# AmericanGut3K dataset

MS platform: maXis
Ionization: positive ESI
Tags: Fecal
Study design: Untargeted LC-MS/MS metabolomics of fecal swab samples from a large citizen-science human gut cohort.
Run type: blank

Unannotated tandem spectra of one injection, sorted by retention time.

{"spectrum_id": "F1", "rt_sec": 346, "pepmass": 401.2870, "mz": [87.0607, 130.1598, 143.9602, 173.0937, 186.1290, 208.1890, 214.9192, 264.9542, 324.1988, 351.0221, 365.1732, 367.0009, 399.2432, 401.2918], "y": [13, 10, 9, 8, 6, 9, 6, 6, 6, 6, 7, 8, 8, 100]}

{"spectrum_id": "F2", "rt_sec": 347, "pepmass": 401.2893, "mz": [91.0508, 101.0698, 117.0659, 151.0962, 181.0632, 189.0958, 202.0741, 264.7147, 322.2017, 339.2187, 359.2379, 360.9345, 399.2364, 401.2834], "y": [9, 9, 10, 8, 11, 13, 10, 8, 10, 10, 10, 11, 16, 100]}

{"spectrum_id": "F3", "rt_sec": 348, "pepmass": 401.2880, "mz": [95.0829, 127.1123, 162.9721, 205.1919, 223.0662, 266.9859, 269.8061, 270.0833, 285.1096, 299.1183, 321.0885, 398.8729, 399.2510, 401.2863], "y": [7, 6, 8, 7, 6, 8, 9, 7, 5, 7, 6, 6, 10, 100]}

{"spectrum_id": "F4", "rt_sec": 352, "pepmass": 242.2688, "mz": [85.1014, 134.0723, 215.1073, 226.1799, 227.0985], "y": [100, 21, 22, 22, 24]}

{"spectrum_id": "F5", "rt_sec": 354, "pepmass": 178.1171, "mz": [119.0457, 141.0171, 172.9462], "y": [100, 15, 25]}

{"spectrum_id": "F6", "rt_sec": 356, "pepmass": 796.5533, "mz": [83.0481, 141.0473, 202.9176, 206.0667, 242.1527, 290.2025, 332.2050, 416.7909, 464.8321, 597.1859, 691.0261, 699.0305, 719.1285, 796.5496], "y": [12, 8, 11, 8, 8, 12, 8, 8, 13, 14, 11, 10, 11, 100]}

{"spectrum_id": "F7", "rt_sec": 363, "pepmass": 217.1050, "mz": [99.0427, 152.8934, 169.0861, 174.1841, 184.1048, 205.0980, 212.9439, 217.1055], "y": [10, 10, 10, 6, 7, 12, 8, 100]}

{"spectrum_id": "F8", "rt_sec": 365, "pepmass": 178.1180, "mz": [91.0569, 119.0506, 129.0673, 132.0788, 155.9735, 172.9810], "y": [56, 100, 26, 46, 30, 36]}

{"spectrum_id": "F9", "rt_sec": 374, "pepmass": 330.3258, "mz": [131.0786, 143.0989, 160.0637, 175.0361, 176.0636, 254.9988, 270.7439, 277.2931, 284.9411, 292.9518, 298.9091, 303.2002, 312.3348, 313.3341], "y": [100, 79, 76, 66, 97, 82, 82, 58, 63, 100, 61, 92, 68, 76]}

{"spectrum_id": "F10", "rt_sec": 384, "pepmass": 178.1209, "mz": [88.0758, 91.0512, 99.0829, 119.0505, 154.9408, 178.1214], "y": [10, 12, 10, 24, 6, 100]}

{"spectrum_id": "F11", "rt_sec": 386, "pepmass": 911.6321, "mz": [145.1046, 313.1572, 367.2873, 411.8788, 543.0159, 613.9105, 672.7468, 803.9979, 806.9984, 879.0416, 907.6847, 908.5771, 909.6749, 911.6328], "y": [11, 11, 8, 9, 11, 9, 9, 8, 9, 8, 18, 8, 9, 100]}

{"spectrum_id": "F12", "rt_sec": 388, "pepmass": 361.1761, "mz": [101.0021, 190.1626, 193.0132, 195.1180, 242.9444, 301.2028, 319.8445, 322.1578, 327.2736, 332.9227, 338.8719, 357.9574, 359.2201, 361.1766], "y": [6, 7, 5, 7, 8, 5, 5, 5, 9, 7, 12, 6, 5, 100]}

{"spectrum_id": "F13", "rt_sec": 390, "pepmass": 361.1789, "mz": [110.1041, 203.1817, 209.1116, 266.9026, 266.9736, 293.1731, 311.3105, 327.2742, 344.1925, 355.0613, 357.0146, 358.8823, 359.2237, 361.1786], "y": [5, 4, 3, 3, 3, 3, 4, 3, 3, 3, 3, 4, 7, 100]}

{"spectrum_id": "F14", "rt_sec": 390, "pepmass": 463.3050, "mz": [215.0912, 231.1230, 251.1581, 278.1119, 341.2109, 346.1880, 374.9684, 385.2304, 402.8326, 415.2221, 432.0081, 440.8390, 442.1967, 463.3048], "y": [5, 7, 4, 8, 6, 6, 5, 7, 4, 5, 4, 6, 5, 100]}

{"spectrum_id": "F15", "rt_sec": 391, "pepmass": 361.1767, "mz": [84.0609, 123.1200, 168.0760, 183.1187, 223.1758, 251.2330, 271.1487, 301.2260, 320.0180, 323.1177, 331.1651, 357.0659, 359.2252, 361.1760], "y": [9, 8, 10, 8, 9, 9, 9, 8, 10, 10, 7, 7, 7, 100]}

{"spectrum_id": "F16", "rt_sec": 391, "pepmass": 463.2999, "mz": [103.0749, 111.0404, 183.1375, 185.0259, 256.1345, 262.0781, 283.0548, 326.2059, 417.1652, 442.9921, 445.1794, 452.3541, 461.2624, 463.3048], "y": [13, 11, 9, 6, 11, 8, 8, 8, 7, 11, 7, 8, 16, 100]}

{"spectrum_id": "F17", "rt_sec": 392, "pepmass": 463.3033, "mz": [142.9327, 175.0079, 205.1573, 227.2005, 263.0445, 265.2045, 273.9193, 276.8404, 325.2307, 443.3374, 463.3038], "y": [4, 5, 7, 7, 9, 7, 5, 7, 4, 5, 100]}

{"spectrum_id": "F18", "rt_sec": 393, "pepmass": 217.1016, "mz": [90.9752, 112.0255, 115.0845, 169.9470, 203.0820, 217.1026], "y": [7, 11, 7, 6, 7, 100]}

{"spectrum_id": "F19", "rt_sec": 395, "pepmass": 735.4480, "mz": [184.0744, 204.1436, 234.1793, 293.1233, 309.6870, 389.2339, 488.5031, 497.2619, 539.3055, 581.4371, 655.9581, 660.9410, 733.4211, 735.4555], "y": [8, 10, 8, 8, 8, 9, 9, 12, 9, 9, 9, 8, 10, 100]}

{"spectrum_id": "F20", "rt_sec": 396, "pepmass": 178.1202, "mz": [91.0522, 105.0395, 119.0484, 120.0497, 126.9718, 148.0352, 171.9916, 172.9516, 178.1234], "y": [5, 12, 35, 11, 7, 8, 6, 5, 100]}

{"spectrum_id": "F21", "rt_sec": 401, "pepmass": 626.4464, "mz": [157.1265, 230.9438, 246.9255, 247.9350, 248.9206, 268.1906, 331.9572, 353.9553, 478.9901, 541.0194, 622.0353, 622.9653, 623.0317, 624.0334], "y": [7, 7, 10, 9, 15, 8, 9, 7, 8, 7, 9, 15, 100, 25]}

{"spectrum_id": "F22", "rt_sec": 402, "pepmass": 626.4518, "mz": [99.0792, 157.1243, 225.9279, 244.9239, 247.9303, 291.9503, 292.9236, 331.9559, 384.8553, 541.0037, 622.9494, 623.0361, 624.0397, 626.4481], "y": [7, 8, 5, 7, 7, 5, 6, 6, 5, 5, 6, 100, 31, 12]}

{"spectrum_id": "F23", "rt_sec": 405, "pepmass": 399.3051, "mz": [83.0824, 88.0736, 139.1193, 175.0730, 207.1074, 231.9627, 240.1478, 288.9995, 323.2522, 350.2215, 379.2052, 380.3224, 397.1942, 399.3077], "y": [4, 7, 7, 5, 8, 7, 7, 8, 5, 5, 5, 8, 5, 100]}

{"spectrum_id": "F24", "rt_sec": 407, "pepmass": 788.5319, "mz": [87.0439, 89.0611, 173.1052, 309.1956, 432.8356, 535.2878, 578.1686, 581.1312, 664.7824, 758.4250, 785.4454, 786.7229, 786.7682, 788.5411], "y": [20, 10, 8, 8, 7, 8, 7, 8, 9, 8, 11, 10, 13, 100]}

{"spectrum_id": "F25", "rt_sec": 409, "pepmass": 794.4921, "mz": [109.1048, 176.8321, 248.2083, 306.2016, 308.2020, 313.0121, 380.9654, 567.4455, 598.9465, 683.3692, 692.6739, 701.4824, 702.4817, 794.4930], "y": [17, 31, 14, 22, 27, 20, 14, 17, 20, 15, 15, 19, 17, 100]}

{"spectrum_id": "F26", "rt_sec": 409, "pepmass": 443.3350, "mz": [203.1288, 222.2280, 265.9284, 292.9075, 293.1147, 312.0338, 357.2296, 359.2404, 389.2706, 405.2752, 421.6796, 426.2275, 440.0376, 443.3369], "y": [6, 6, 4, 6, 4, 6, 3, 6, 5, 3, 3, 5, 6, 100]}

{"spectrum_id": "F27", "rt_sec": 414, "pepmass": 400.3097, "mz": [99.0816, 133.9708, 134.9900, 186.1055, 218.9465, 243.9382, 299.1629, 301.0795, 327.1977, 358.7894, 358.8698, 359.2394, 397.2261, 400.3138], "y": [14, 14, 21, 12, 11, 23, 18, 15, 15, 26, 12, 19, 16, 100]}

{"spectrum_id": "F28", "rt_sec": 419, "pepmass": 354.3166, "mz": [77.0047, 95.0137, 117.0758, 131.0894, 132.0883, 147.0833, 235.1132, 313.2885, 314.2831, 331.2562, 331.3044, 332.3004, 333.3041, 354.3175], "y": [11, 18, 10, 20, 12, 13, 8, 20, 9, 10, 100, 19, 9, 43]}

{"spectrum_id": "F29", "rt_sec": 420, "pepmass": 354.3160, "mz": [75.0279, 103.0557, 114.0345, 120.0917, 121.0645, 147.0667, 222.1545, 251.2813, 286.9883, 314.2879, 331.3079, 332.2988, 336.2968, 354.3191], "y": [25, 31, 24, 24, 19, 24, 19, 21, 18, 19, 68, 40, 21, 100]}

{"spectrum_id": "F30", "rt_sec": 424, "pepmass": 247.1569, "mz": [124.0864, 125.0883, 143.0406, 143.0841, 206.1414, 212.1472], "y": [100, 21, 5, 9, 10, 20]}

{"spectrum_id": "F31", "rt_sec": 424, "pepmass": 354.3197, "mz": [117.0714, 131.0900, 137.0939, 181.1954, 202.9902, 265.2408, 313.2917, 314.2919, 330.9575, 331.3020, 331.7458, 332.3007, 349.3106, 354.3196], "y": [16, 23, 10, 10, 12, 10, 49, 10, 10, 100, 12, 24, 14, 79]}

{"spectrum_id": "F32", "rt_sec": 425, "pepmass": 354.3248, "mz": [79.0272, 82.0710, 95.0159, 109.1035, 146.1071, 147.0868, 159.1194, 313.2928, 314.2933, 330.2976, 331.3062, 332.3133, 352.3228, 354.3203], "y": [15, 15, 23, 15, 18, 18, 13, 34, 33, 13, 100, 25, 15, 56]}

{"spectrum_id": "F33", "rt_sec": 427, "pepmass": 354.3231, "mz": [77.0080, 83.0207, 95.0091, 125.1337, 145.1012, 313.2924, 314.3001, 329.3379, 331.3048, 332.3079, 333.3076, 335.2826, 349.3072, 354.3199], "y": [9, 8, 9, 8, 10, 22, 8, 7, 100, 16, 16, 7, 10, 21]}

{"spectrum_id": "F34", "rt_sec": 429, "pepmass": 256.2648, "mz": [75.9357, 80.9475, 85.1014, 88.0771, 114.9807, 156.8896, 177.1660, 229.1824, 239.1469, 256.2661], "y": [5, 7, 6, 7, 9, 6, 5, 5, 5, 100]}

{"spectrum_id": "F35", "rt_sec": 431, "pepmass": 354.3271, "mz": [75.0253, 83.0834, 97.0336, 100.0599, 111.1187, 131.0927, 196.1297, 207.2074, 295.2746, 313.2862, 331.3019, 332.3088, 333.3204, 338.3441], "y": [17, 10, 10, 10, 10, 18, 12, 10, 10, 25, 100, 19, 12, 20]}

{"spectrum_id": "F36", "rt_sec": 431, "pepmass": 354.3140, "mz": [77.0051, 79.0233, 95.0160, 117.0721, 135.0822, 290.2065, 313.2888, 314.2931, 322.3009, 331.3011, 332.3043, 338.3415, 349.3144, 354.3188], "y": [18, 12, 17, 13, 11, 11, 38, 14, 11, 100, 22, 23, 25, 52]}

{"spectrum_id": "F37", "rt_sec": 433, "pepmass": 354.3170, "mz": [77.0051, 95.0171, 97.0489, 121.0656, 123.1167, 147.0823, 230.1412, 295.2891, 313.2907, 331.3026, 332.3006, 338.3449, 349.3168, 352.2603], "y": [14, 18, 15, 14, 12, 21, 15, 15, 32, 100, 29, 13, 17, 12]}

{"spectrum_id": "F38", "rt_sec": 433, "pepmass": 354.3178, "mz": [79.0238, 117.0721, 118.0784, 131.0893, 147.0837, 202.0812, 295.2837, 310.3192, 313.2941, 331.3058, 332.3064, 338.3402, 349.3083, 354.3193], "y": [12, 15, 7, 12, 10, 7, 10, 10, 14, 100, 24, 9, 9, 36]}

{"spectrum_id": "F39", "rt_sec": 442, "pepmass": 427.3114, "mz": [111.1194, 147.1157, 167.1416, 172.0114, 178.1116, 249.1261, 249.1638, 256.2712, 350.1615, 372.8152, 382.8658, 384.1799, 408.9803, 425.3085], "y": [59, 69, 67, 49, 44, 56, 90, 74, 100, 69, 67, 97, 62, 87]}

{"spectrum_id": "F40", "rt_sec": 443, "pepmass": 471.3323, "mz": [115.9558, 170.0542, 182.8886, 201.0779, 225.1213, 248.9904, 250.9188, 259.9414, 411.2062, 425.2603, 444.2366, 469.3139, 469.3755, 471.3278], "y": [8, 8, 6, 5, 5, 5, 5, 6, 5, 6, 9, 9, 10, 100]}

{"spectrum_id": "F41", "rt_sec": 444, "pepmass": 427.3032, "mz": [171.1248, 223.1151, 296.8199, 345.1162, 345.1819, 423.7003, 425.2263, 425.3373, 427.3028], "y": [6, 5, 5, 6, 5, 6, 6, 5, 100]}

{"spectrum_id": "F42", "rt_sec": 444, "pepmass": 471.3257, "mz": [80.9456, 124.9318, 135.1109, 198.9926, 304.8975, 334.3705, 336.9958, 346.2829, 378.9888, 413.0476, 468.3476, 469.1741, 469.3792, 471.3259], "y": [4, 6, 11, 4, 4, 7, 6, 6, 6, 6, 4, 4, 4, 100]}

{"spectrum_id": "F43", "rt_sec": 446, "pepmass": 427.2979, "mz": [101.0639, 106.0365, 175.0348, 212.9939, 340.7917, 369.0646, 384.2409, 391.0883, 402.9480, 408.3020, 410.3130, 425.2169, 425.3188, 427.3020], "y": [7, 8, 7, 6, 7, 4, 4, 5, 4, 5, 5, 14, 6, 100]}

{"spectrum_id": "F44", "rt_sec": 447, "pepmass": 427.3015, "mz": [117.0983, 164.0874, 167.1095, 203.0509, 224.9140, 305.7998, 315.1953, 323.2555, 377.0030, 425.2853, 427.3029], "y": [9, 9, 8, 5, 5, 6, 6, 7, 11, 7, 100]}

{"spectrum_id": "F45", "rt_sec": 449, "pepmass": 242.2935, "mz": [85.1005, 125.9713], "y": [100, 30]}

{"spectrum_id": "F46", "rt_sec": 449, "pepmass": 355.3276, "mz": [75.0230, 77.0040, 79.0205, 99.0662, 113.0783, 117.0726, 128.9588, 139.0892, 153.0984, 173.1045, 313.2918, 331.3025, 332.3081, 355.3268], "y": [9, 10, 9, 12, 10, 12, 10, 9, 14, 10, 24, 100, 25, 17]}

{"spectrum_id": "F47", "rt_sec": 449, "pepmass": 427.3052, "mz": [133.9677, 149.1354, 164.9321, 231.1354, 252.0888, 301.1372, 336.3240, 337.2662, 367.1941, 386.2614, 414.1059, 427.3034], "y": [9, 6, 6, 4, 10, 8, 7, 5, 5, 6, 4, 100]}

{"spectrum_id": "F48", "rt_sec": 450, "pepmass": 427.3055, "mz": [175.1308, 188.9996, 208.8801, 214.9427, 233.9075, 242.9291, 250.9407, 297.0370, 323.1952, 396.7661, 408.4030, 425.2337, 425.3260, 427.3038], "y": [10, 7, 4, 6, 7, 6, 6, 5, 6, 7, 7, 6, 6, 100]}

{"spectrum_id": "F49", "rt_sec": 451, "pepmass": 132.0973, "mz": [86.0948, 116.0644, 126.9205], "y": [100, 9, 10]}

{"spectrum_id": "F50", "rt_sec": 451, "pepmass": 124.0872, "mz": [113.9645, 124.0865], "y": [4, 100]}

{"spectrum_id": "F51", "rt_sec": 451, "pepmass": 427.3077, "mz": [93.0689, 151.0942, 277.0274, 366.2502, 414.3790, 425.3146, 425.4492], "y": [68, 62, 59, 43, 54, 100, 97]}

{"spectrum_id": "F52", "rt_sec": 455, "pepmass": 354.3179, "mz": [79.0225, 99.0616, 131.0871, 147.0828, 163.1173, 165.0951, 313.2928, 331.2719, 331.3049, 332.3099, 333.2973, 349.3041, 350.3104, 354.3173], "y": [22, 16, 22, 35, 16, 12, 30, 14, 100, 43, 14, 28, 17, 74]}

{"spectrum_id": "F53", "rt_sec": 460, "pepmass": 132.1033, "mz": [86.0625, 86.0958, 87.0987, 113.9626, 132.1004], "y": [11, 100, 10, 8, 31]}

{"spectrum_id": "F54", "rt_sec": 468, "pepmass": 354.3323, "mz": [75.0277, 77.0037, 79.0218, 117.0732, 131.0920, 147.0824, 149.1006, 313.2926, 314.2990, 331.3015, 332.3062, 333.3104, 334.2953, 350.3176], "y": [17, 39, 20, 33, 22, 30, 14, 72, 21, 100, 50, 13, 11, 13]}

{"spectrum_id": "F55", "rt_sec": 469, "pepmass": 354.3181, "mz": [77.0053, 93.0327, 117.0726, 147.0874, 159.0383, 230.1402, 295.2836, 313.2914, 331.3006, 331.8233, 332.3043, 339.1735, 349.3178, 354.3215], "y": [15, 9, 9, 9, 6, 8, 23, 28, 100, 11, 33, 8, 7, 51]}

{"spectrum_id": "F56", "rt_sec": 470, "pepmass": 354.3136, "mz": [75.0255, 77.0049, 85.0344, 93.0357, 95.0160, 113.0254, 117.0707, 131.0865, 231.9340, 313.2932, 314.2975, 331.3034, 332.3138, 349.3135], "y": [28, 36, 21, 17, 42, 21, 22, 28, 14, 49, 12, 100, 33, 34]}

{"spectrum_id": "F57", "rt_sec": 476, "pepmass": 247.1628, "mz": [107.0609, 124.0873, 125.0853, 148.0868, 198.0681, 221.1486, 235.1577], "y": [15, 100, 8, 7, 9, 7, 9]}

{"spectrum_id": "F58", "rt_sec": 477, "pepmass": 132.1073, "mz": [86.0952], "y": [100]}

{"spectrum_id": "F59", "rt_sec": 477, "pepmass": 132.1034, "mz": [86.0962, 87.0978, 90.0547, 90.9456, 132.1021], "y": [100, 11, 4, 4, 49]}

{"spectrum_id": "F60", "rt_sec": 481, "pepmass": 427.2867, "mz": [284.8247, 295.1483, 299.8867, 331.1344, 343.2171, 361.2800, 361.4350, 410.3667, 425.2938], "y": [100, 22, 22, 39, 32, 32, 30, 38, 32]}

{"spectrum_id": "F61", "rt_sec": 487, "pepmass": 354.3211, "mz": [75.0248, 77.0084, 99.0623, 147.0818, 195.1366, 198.1174, 295.2741, 295.2947, 313.2901, 331.3015, 332.3044, 333.3063, 335.2856, 354.3169], "y": [16, 12, 13, 15, 13, 12, 12, 11, 54, 100, 34, 12, 15, 42]}

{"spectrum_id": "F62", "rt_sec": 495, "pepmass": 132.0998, "mz": [86.0966, 88.4897, 132.1023], "y": [100, 4, 30]}

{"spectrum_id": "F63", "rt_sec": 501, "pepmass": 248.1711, "mz": [124.0854, 125.0904, 165.1190, 169.0912, 203.1402, 206.1446], "y": [100, 13, 9, 6, 6, 7]}

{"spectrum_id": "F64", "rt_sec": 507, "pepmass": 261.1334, "mz": [121.0604, 246.3013, 255.9039, 261.1315], "y": [11, 10, 6, 100]}

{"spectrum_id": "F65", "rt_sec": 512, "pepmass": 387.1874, "mz": [80.9481, 141.0881, 143.1308, 157.1232, 221.0657, 322.3129, 335.2943, 341.1928, 349.1805, 349.8927, 368.3226, 385.2520, 385.2871, 385.3427], "y": [43, 42, 38, 34, 46, 62, 51, 36, 50, 41, 39, 100, 80, 78]}

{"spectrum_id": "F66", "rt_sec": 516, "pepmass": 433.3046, "mz": [98.9847, 116.9906, 167.0763, 175.1382, 180.9681, 183.0022, 197.0137, 197.1936, 213.0065, 214.9832, 231.0019, 247.0076, 281.1102, 415.2116], "y": [100, 13, 22, 13, 16, 17, 53, 16, 44, 21, 17, 19, 19, 15]}

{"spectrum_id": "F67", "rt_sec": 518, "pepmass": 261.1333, "mz": [87.0401, 165.0922, 237.8706, 249.9073], "y": [74, 100, 54, 51]}

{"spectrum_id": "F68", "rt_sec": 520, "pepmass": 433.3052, "mz": [98.9846, 116.9954, 179.0011, 195.0064, 197.0122, 210.9939, 213.0039, 214.9865, 216.9959, 228.9961, 244.0543, 247.0122, 277.9384, 287.8254], "y": [100, 25, 28, 24, 48, 23, 42, 32, 21, 20, 16, 42, 16, 19]}

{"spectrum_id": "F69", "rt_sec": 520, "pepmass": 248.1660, "mz": [107.0578, 107.9604, 109.0655, 124.0866, 125.0893, 148.0807, 165.1143, 187.9060, 206.1391, 248.1691], "y": [6, 5, 9, 100, 11, 8, 6, 6, 5, 7]}

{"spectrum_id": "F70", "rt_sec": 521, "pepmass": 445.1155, "mz": [95.0883, 125.0220, 146.9124, 223.0666, 287.0108, 322.9742, 324.7113, 343.9906, 359.0273, 360.0395, 429.0879, 430.0906, 443.2864, 443.3337], "y": [23, 21, 17, 16, 19, 16, 19, 19, 100, 26, 98, 56, 28, 77]}

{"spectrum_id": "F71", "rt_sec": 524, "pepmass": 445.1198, "mz": [83.0211, 149.0466, 154.1112, 167.0610, 170.0715, 186.8920, 230.0183, 260.8357, 295.1909, 297.2421, 342.1479, 386.2574, 425.3051, 443.3300], "y": [41, 58, 59, 40, 40, 51, 44, 38, 49, 36, 45, 47, 36, 100]}

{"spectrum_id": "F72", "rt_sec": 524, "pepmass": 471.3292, "mz": [87.0299, 98.9829, 115.0407, 125.1301, 191.8996, 203.0334, 284.8073, 285.1769, 332.9851, 392.1996, 457.4120, 468.3026, 469.3902, 471.3314], "y": [7, 7, 6, 6, 6, 8, 8, 7, 9, 7, 7, 7, 12, 100]}

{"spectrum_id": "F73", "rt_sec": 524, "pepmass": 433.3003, "mz": [81.9916, 98.9860, 116.9958, 178.9996, 197.0032, 198.9900, 199.9906, 213.0044, 214.9868, 229.0051, 258.7745, 404.9689, 431.3417, 433.2975], "y": [11, 50, 15, 22, 18, 15, 22, 33, 17, 23, 10, 13, 11, 100]}

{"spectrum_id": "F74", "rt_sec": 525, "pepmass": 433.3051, "mz": [98.9858, 165.1788, 178.9992, 194.9971, 195.9965, 198.0135, 213.0079, 229.0024, 230.0028, 231.0213, 247.0119, 281.1032, 370.9128, 433.3021], "y": [40, 12, 10, 26, 14, 12, 16, 24, 14, 18, 27, 10, 10, 100]}

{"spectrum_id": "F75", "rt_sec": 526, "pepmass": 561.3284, "mz": [87.0476, 88.1108, 90.9774, 282.2818, 299.3037, 309.3228, 310.3088, 395.1644, 515.3143, 558.5346, 558.9818, 559.3798, 559.5159, 561.3277], "y": [10, 10, 14, 19, 10, 9, 26, 9, 15, 9, 9, 100, 30, 82]}

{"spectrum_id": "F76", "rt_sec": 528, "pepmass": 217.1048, "mz": [135.0770, 140.1122, 175.1039, 217.1037], "y": [3, 5, 3, 100]}

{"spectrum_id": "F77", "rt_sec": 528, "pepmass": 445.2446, "mz": [137.1109, 170.1462, 171.0833, 197.1008, 229.0213, 233.0790, 303.8231, 341.1964, 399.2242, 430.0956, 431.0931, 443.0385, 443.3324, 445.2415], "y": [9, 6, 6, 8, 5, 5, 7, 8, 5, 11, 9, 6, 31, 100]}

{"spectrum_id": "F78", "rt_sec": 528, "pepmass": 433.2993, "mz": [98.9835, 178.9967, 180.9985, 194.9950, 197.0122, 213.0076, 214.9802, 221.0292, 228.9980, 232.9964, 247.0641, 351.1719, 371.0015, 433.3026], "y": [37, 8, 14, 15, 22, 31, 8, 8, 10, 8, 8, 8, 8, 100]}

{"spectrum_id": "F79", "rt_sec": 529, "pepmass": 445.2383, "mz": [107.9644, 149.0716, 181.9512, 182.0478, 209.0138, 223.0646, 228.9267, 359.0254, 359.2093, 443.2615, 443.2997, 443.3342, 443.4364, 445.2422], "y": [9, 11, 10, 8, 8, 12, 10, 19, 8, 9, 9, 16, 9, 100]}

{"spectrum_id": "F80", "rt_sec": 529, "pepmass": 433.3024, "mz": [98.9833, 116.9957, 180.9957, 194.9986, 198.9931, 210.9888, 213.0020, 214.9727, 229.0043, 267.0858, 267.1729, 281.1114, 431.2134, 433.2997], "y": [51, 18, 12, 12, 15, 22, 10, 13, 14, 10, 10, 12, 15, 100]}

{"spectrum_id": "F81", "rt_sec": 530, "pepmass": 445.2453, "mz": [107.9644, 143.0124, 149.0418, 275.0517, 276.9448, 283.1875, 291.0073, 299.0488, 327.2156, 341.1973, 362.0392, 399.2344, 443.3312, 445.2444], "y": [10, 12, 12, 10, 14, 12, 10, 10, 9, 10, 10, 19, 35, 100]}

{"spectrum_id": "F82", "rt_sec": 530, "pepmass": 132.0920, "mz": [85.9089, 86.0965, 87.0989, 91.0531, 120.0249], "y": [6, 100, 22, 4, 5]}

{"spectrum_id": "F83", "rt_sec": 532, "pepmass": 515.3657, "mz": [117.0896, 180.8696, 190.9033, 208.9159, 281.0992, 290.8345, 309.8427, 310.0485, 324.0739, 367.1420, 373.8939, 439.3220, 469.3223, 513.3257], "y": [23, 20, 100, 19, 19, 19, 20, 20, 20, 21, 23, 23, 30, 44]}

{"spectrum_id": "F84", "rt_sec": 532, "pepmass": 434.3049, "mz": [98.9831, 145.0987, 194.9980, 197.0083, 198.9942, 213.0052, 214.0061, 214.9807, 215.0021, 229.0015, 232.9964, 267.0873, 432.3565, 434.3000], "y": [100, 12, 27, 32, 16, 12, 11, 13, 11, 24, 14, 12, 15, 56]}

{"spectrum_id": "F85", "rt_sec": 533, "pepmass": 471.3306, "mz": [87.0448, 115.0788, 138.9077, 229.2241, 302.8204, 305.9041, 342.7777, 348.2093, 399.3152, 468.3551, 468.4029, 469.2840, 469.3435, 471.3336], "y": [9, 9, 6, 6, 5, 6, 5, 5, 8, 7, 8, 9, 6, 100]}

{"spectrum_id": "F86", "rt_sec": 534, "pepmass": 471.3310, "mz": [87.0443, 132.0794, 140.0692, 162.9050, 189.0745, 229.0025, 231.2168, 324.3191, 387.8671, 419.8896, 423.3333, 423.6982, 469.3219, 471.3287], "y": [12, 9, 8, 18, 9, 7, 9, 8, 8, 15, 8, 8, 8, 100]}

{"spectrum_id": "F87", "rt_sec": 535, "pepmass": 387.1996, "mz": [89.0607, 117.0931, 146.1033, 216.9004, 233.1723, 292.2263, 307.2625, 333.8248, 339.3459, 341.1887, 385.2512, 385.2903, 385.3547, 387.1951], "y": [11, 8, 7, 10, 7, 7, 13, 7, 15, 10, 20, 37, 10, 100]}

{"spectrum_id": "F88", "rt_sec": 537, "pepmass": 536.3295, "mz": [128.0318, 190.0331, 232.8040, 251.0590, 253.0511, 254.0480, 281.2907, 282.2805, 299.3080, 333.2829, 365.1626, 421.2344, 477.2942, 478.2893], "y": [7, 9, 7, 7, 13, 8, 31, 100, 13, 8, 11, 13, 25, 13]}

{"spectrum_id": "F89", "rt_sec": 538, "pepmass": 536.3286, "mz": [177.1231, 190.9058, 233.1769, 253.0435, 281.2936, 282.2794, 285.0090, 299.3023, 357.8609, 363.1798, 383.1814, 390.2506, 421.2207, 534.1196], "y": [12, 10, 12, 13, 32, 100, 11, 37, 10, 11, 13, 10, 17, 11]}

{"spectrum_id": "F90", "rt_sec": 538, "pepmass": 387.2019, "mz": [80.9471, 95.0883, 168.0451, 168.9155, 200.9366, 318.2605, 319.1498, 326.2747, 339.3531, 341.2027, 385.1742, 385.2587, 385.2958, 387.1987], "y": [9, 6, 5, 6, 7, 7, 12, 8, 8, 6, 9, 18, 12, 100]}

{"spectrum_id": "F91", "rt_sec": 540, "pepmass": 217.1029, "mz": [131.0626, 147.1131, 181.1176, 202.1189, 215.1248, 217.1030], "y": [11, 12, 6, 8, 6, 100]}
